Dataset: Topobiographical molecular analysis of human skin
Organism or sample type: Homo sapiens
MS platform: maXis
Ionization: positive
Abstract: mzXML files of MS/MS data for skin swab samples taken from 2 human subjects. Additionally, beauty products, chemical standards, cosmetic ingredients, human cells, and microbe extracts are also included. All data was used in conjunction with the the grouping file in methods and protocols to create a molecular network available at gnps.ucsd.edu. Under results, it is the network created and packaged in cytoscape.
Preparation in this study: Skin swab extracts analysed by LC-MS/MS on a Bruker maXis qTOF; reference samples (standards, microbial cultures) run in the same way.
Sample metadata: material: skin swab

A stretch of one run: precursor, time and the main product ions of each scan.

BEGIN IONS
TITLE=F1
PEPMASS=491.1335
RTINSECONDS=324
105.0317 105
149.0582 145
267.0517 37
334.0951 999
335.0975 71
371.0766 48
475.1038 115
476.1070 34
END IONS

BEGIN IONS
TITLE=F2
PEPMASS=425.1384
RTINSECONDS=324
131.0812 357
159.0986 385
193.0856 585
201.1116 500
273.1637 999
291.0362 585
312.0141 385
321.1333 428
353.2027 385
388.2970 357
END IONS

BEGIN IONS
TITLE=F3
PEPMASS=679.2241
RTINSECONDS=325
337.1024 498
338.1070 167
339.1147 36
365.1332 999
366.1356 168
367.1417 39
END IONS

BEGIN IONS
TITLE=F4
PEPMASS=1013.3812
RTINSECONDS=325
157.1030 688
169.0963 671
181.1007 770
204.0886 802
331.2100 655
451.2534 639
593.2695 704
713.3063 770
773.3312 982
1009.4650 999
END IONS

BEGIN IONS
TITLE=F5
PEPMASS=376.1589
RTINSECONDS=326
105.0310 264
149.0581 999
150.0611 144
END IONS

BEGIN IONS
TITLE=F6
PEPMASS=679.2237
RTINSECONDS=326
337.1029 570
338.1023 98
361.2309 35
365.1331 999
366.1362 225
367.1344 49
END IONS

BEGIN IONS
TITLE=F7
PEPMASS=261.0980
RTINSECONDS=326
103.0491 605
104.0566 666
121.0991 726
221.0808 635
242.0166 696
245.2232 999
250.0527 666
251.0629 666
259.0962 696
259.1186 757
END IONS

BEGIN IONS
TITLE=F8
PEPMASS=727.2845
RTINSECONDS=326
95.0876 300
117.0699 292
135.0788 325
183.1105 536
185.1304 349
337.1047 633
388.8929 300
411.2328 999
412.2309 414
725.2997 317
END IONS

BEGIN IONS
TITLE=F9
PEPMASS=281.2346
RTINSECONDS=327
105.0328 98
105.0691 86
109.1004 84
121.0986 88
147.1135 145
149.0570 999
149.1324 78
155.1387 76
245.2242 209
263.2331 130
END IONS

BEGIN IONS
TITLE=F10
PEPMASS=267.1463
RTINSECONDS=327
95.0851 38
105.0311 428
106.0325 99
109.0993 41
149.0219 41
149.0580 999
150.0631 128
214.0198 41
265.1386 47
265.1768 111
END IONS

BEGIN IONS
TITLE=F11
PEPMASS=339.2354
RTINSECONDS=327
337.1024 999
END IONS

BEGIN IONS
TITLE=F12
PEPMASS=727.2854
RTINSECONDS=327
117.0694 445
145.0983 583
155.0791 514
159.1155 544
183.1171 534
225.1631 890
226.1647 425
286.1895 672
411.2299 999
427.2067 445
END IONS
